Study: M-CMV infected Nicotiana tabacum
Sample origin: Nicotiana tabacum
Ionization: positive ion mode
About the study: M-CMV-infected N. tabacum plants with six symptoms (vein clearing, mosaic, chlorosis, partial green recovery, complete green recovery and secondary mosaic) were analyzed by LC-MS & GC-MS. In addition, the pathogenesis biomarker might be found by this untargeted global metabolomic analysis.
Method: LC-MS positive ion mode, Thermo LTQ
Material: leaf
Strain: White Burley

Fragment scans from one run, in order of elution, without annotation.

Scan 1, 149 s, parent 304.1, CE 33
peaks = [(286.9, 999), (199.3, 163)]

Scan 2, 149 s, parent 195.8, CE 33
peaks = [(164.0, 999), (163.2, 143), (178.1, 51), (181.6, 46), (177.1, 41)]

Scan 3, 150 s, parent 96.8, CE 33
peaks = [(97.0, 999), (95.9, 714)]

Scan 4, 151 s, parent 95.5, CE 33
peaks = [(68.1, 999)]

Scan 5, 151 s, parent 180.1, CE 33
peaks = [(163.1, 999), (134.1, 842), (133.1, 811), (132.1, 174), (135.1, 143), (162.1, 132), (160.9, 100)]

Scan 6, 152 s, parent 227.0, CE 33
peaks = [(113.9, 999)]

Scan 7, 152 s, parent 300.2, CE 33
peaks = [(283.2, 999)]

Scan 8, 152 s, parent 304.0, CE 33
peaks = [(286.8, 999), (199.2, 127), (268.8, 51), (198.6, 46), (107.0, 44)]

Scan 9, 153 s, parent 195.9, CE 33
peaks = [(164.0, 999), (163.1, 111), (177.1, 51), (181.6, 47)]

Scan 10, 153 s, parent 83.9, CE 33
peaks = [(83.8, 999), (54.9, 1)]

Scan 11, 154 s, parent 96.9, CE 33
peaks = [(97.0, 999), (69.0, 7)]

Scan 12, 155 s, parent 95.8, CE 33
peaks = [(95.9, 999), (94.9, 751)]
